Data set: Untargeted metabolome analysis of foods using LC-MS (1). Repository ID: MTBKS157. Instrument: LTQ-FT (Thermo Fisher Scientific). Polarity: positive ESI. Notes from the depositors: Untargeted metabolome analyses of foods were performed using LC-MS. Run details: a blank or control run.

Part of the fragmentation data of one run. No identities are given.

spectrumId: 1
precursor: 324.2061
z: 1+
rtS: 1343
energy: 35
212.1175	3
268.1673	100
278.9632	2

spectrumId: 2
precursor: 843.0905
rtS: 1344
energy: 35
238.2759	13
417.2571	69
420.4739	59
642.9699	14
824.8494	27
836.8216	100

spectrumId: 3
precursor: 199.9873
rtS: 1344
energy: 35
81.9540	1
94.0653	2
96.8960	1
98.9719	2
107.0240	3
158.9188	100
182.0751	10

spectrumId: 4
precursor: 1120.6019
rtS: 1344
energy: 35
666.1544	100
1102.4147	5

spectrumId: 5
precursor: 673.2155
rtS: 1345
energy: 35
331.6806	58
614.9562	100
635.6008	17

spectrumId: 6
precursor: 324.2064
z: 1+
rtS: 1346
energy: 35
212.0952	2
268.1635	100
279.0763	3

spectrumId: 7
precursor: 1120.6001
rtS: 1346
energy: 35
423.9160	58
655.1510	51
878.2085	100
879.1931	84
990.3607	95
1102.1257	44

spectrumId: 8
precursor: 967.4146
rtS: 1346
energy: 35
309.9055	70
432.3790	100
734.0897	74
924.7438	32

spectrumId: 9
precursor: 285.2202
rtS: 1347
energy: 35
82.8814	3
123.0602	22
131.0799	4
147.0600	33
155.1603	34
155.9597	3
161.0582	6
168.9767	5
172.9296	10
176.9366	6
185.0640	30
189.1230	18
197.1936	45
201.0066	4
211.1579	23
223.0428	17
226.1779	12
228.7582	6
238.9673	30
240.8218	4
243.2367	100
244.1008	11
249.2220	4
253.0035	9
257.1316	26
264.7893	8
267.0779	69
268.1761	7

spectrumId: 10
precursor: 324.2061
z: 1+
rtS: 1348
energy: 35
212.1920	2
268.2104	100
279.0207	2
283.0491	1

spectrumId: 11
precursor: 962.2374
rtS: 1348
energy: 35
378.3282	21
811.5363	12
868.3928	100
944.7720	50

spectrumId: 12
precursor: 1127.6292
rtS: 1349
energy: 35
664.6611	100

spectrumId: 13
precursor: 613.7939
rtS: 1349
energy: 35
371.3895	38
397.3443	52
567.8458	67
578.0385	32
586.4651	35
594.7056	84
595.8159	100
596.7918	41

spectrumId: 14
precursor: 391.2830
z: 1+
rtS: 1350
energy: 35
113.1087	5
149.0347	100
149.9557	34
167.0317	24
168.1014	15
241.1035	6
261.0160	37
261.8843	28
277.7873	7
278.9818	52
280.0111	58
292.1744	6
304.1633	5
319.3682	8
329.3904	2
345.9953	6
347.3223	17
364.7135	5
374.3493	24

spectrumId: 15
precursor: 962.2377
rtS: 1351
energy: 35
781.8337	100
890.4993	73
943.5253	53

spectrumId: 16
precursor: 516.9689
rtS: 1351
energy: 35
324.2969	16
432.9973	16
438.1419	16
443.5067	62
453.2965	100
470.1591	47
480.8814	27
498.5020	88
499.3711	22
506.5991	69

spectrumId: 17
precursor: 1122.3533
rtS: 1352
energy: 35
443.0972	3
554.7914	8
653.9949	5
666.3300	2
667.3873	2
678.7689	5
766.1478	1
777.9916	10
778.9660	3
789.8922	1
857.5817	5
870.1182	6
878.0765	36
878.9938	7
890.1180	21
891.1722	9
990.1957	100
991.1929	15
1090.3066	3

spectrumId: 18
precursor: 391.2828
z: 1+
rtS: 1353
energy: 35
113.8868	3
148.9783	100
149.9984	24
163.1818	6
166.9162	31
168.0425	22
261.2668	20
261.8944	12
279.0866	24
280.0662	40
303.9151	3
312.0680	3
333.3802	4
347.2581	8
351.0422	1
356.2395	4
364.4459	10
368.7887	2
374.2454	14
375.1134	5
383.3084	16

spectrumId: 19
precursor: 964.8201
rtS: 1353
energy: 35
303.0314	100

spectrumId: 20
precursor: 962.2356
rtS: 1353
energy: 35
609.1942	100
623.2495	31
947.7875	58

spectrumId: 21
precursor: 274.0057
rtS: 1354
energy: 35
129.0773	19
136.8669	6
143.1560	20
144.0017	12
148.1149	12
150.0954	3
151.1975	32
152.0310	15
161.1105	30
163.0421	33
176.1748	16
177.2238	12
187.1880	16
203.1634	11
211.1958	5
213.2361	8
216.9395	71
218.1194	22
228.1420	15
233.1344	73
239.1875	20
243.9322	6
251.0434	10
255.2674	100
256.1864	66
257.2639	41
268.0583	21

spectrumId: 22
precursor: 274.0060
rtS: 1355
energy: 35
107.1064	25
135.1493	5
163.1305	9
164.9841	11
171.1136	100
174.1402	15
177.1155	21
184.1688	25
191.0968	5
201.1093	8
203.2491	12
215.1708	12
227.9079	37
233.0589	65
236.0941	8
239.1351	4
246.9958	10
251.0979	10
255.2168	88
256.2844	77

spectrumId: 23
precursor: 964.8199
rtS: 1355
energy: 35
302.8052	72
929.2914	100

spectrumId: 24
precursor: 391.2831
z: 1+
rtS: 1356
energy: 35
148.8956	100
150.0380	36
150.9556	3
166.8273	42
196.1127	8
237.1683	2
260.2292	11
261.0083	17
261.8725	17
270.9555	6
278.8975	43
279.9131	56
332.3251	13
347.2765	5
348.1545	14
350.8985	6
363.0088	1
376.3165	4

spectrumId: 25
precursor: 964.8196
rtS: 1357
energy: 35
956.6302	100

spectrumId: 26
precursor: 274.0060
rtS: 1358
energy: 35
119.0091	8
134.9838	16
143.1302	34
160.8162	42
196.8676	42
200.9677	19
215.1808	27
215.8657	13
228.1530	13
230.2139	24
232.9991	16
235.9172	35
239.0502	25
255.3102	100
266.1633	74

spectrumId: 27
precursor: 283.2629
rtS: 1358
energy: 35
129.1271	6
137.0821	6
143.1542	12
153.1477	8
169.1938	3
171.1748	3
177.2207	2
195.1990	19
199.1822	21
239.8272	10
241.0376	57
241.8535	15
247.2892	31
264.2018	5
265.0398	100

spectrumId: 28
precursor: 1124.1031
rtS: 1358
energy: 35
990.9641	100

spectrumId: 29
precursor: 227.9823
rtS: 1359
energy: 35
186.9495	100
209.0221	4
209.8799	3

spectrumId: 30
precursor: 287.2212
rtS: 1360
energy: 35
136.9037	8
156.9962	6
185.8146	5
198.9694	47
200.9932	8
203.1115	12
224.9753	30
240.8977	10
245.9839	29
251.0891	4
258.8970	17
269.3024	100
270.0079	4

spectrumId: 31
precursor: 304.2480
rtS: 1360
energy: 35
87.0806	3
198.9636	10
217.0625	4
218.9295	10
257.8782	4
258.8245	11
262.7998	100
275.9609	2
276.9139	5
280.9300	12
287.2684	9

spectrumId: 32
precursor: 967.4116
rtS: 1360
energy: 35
341.7708	100
746.0938	81

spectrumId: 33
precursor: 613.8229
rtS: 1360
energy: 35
495.9347	18
568.1243	39
574.1046	32
595.6797	100

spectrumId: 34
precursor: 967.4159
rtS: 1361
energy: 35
541.5513	29
911.1003	38
928.0148	100
930.1365	11
932.3939	51

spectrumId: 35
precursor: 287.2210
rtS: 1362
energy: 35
138.9441	7
146.8978	13
151.0769	3
155.1107	11
157.0487	2
161.1518	8
168.8954	11
171.2070	9
175.0369	2
178.9695	4
183.8863	4
187.1272	5
189.0099	19
199.1355	46
201.2567	3
204.9657	6
209.1181	3
213.0440	19
223.0049	4
224.8954	40
227.2091	5
240.9478	22
243.2327	11
244.0831	13
252.0853	7
257.1582	3
269.3046	100
271.1040	4

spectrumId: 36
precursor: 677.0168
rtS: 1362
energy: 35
600.4451	33
605.0269	13
643.2589	16
659.2369	100
660.0444	49

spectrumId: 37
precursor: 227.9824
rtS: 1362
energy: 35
100.1014	2
185.0603	4
186.9880	100
192.1646	7

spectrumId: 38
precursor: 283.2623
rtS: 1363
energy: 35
89.0072	1
99.0937	1
109.0615	2
133.0660	8
135.0851	8
140.8403	2
148.8479	9
162.8725	1
165.2138	6
171.1743	1
172.8097	2
177.0176	7
197.1262	3
199.1946	4
207.2241	3
209.8250	3
213.2097	7
223.2028	3
225.2421	4
226.9829	2
237.0231	2
239.0688	3
241.1954	49
242.0084	9
247.2245	22
255.0397	3
265.3005	100
267.0889	2

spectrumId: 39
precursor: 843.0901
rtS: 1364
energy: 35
493.2180	100
750.7891	57
825.5299	69

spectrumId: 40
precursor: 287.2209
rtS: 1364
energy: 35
110.9547	6
135.0918	4
147.0607	7
159.0188	9
160.9734	4
165.1297	1
174.9988	3
189.1210	10
199.0018	10
201.2328	6
223.0548	9
224.9930	9
227.1289	4
246.0084	7
246.9838	1
251.1164	2
269.3194	100
270.2630	8

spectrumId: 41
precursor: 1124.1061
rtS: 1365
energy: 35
679.0299	61
877.9716	100
889.9924	30
992.1063	67
1058.0869	14
1099.8678	27
1115.7812	77

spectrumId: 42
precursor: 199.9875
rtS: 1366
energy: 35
69.0162	1
86.0935	2
93.0553	1
149.0881	1
155.8944	2
158.9144	100
179.1086	2
182.1568	4

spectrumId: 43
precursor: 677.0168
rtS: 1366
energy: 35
381.2294	16
565.2856	70
606.8018	100
630.6237	48

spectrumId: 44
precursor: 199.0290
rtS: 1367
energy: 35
69.0019	18
70.9978	12
72.0235	21
79.0046	28
80.8916	33
82.9060	40
84.9392	12
92.9849	9
94.9658	28
96.9466	52
99.9270	10
107.0359	19
110.9612	47
111.8526	6
113.9370	8
121.0168	32
125.0172	13
128.0866	12
129.0540	10
139.1647	5
142.9637	6
157.9653	72
161.1667	7
162.8989	21
171.1222	16
177.9906	8
180.1899	12
181.0753	100

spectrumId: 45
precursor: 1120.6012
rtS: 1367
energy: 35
605.4829	25
778.1189	44
990.0129	100
1085.2610	36
1092.3862	45
1112.0706	58

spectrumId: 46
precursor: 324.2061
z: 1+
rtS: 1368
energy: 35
212.1023	4
268.1607	100
279.0278	2

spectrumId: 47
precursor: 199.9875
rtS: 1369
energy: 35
98.0076	1
158.8281	100
181.9354	2

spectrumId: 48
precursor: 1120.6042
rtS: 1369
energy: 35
990.1816	100

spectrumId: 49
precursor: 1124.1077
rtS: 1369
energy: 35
515.2771	65
582.1423	48
790.7344	100
892.1946	82
953.1768	41
991.1936	32

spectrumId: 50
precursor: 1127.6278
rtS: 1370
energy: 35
595.2453	100
1032.3918	51

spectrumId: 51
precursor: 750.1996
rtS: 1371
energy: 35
331.2782	9
464.1337	60
568.6292	33
682.8744	40
700.4997	32
712.5601	59
725.2966	62
739.0858	100
741.6780	30
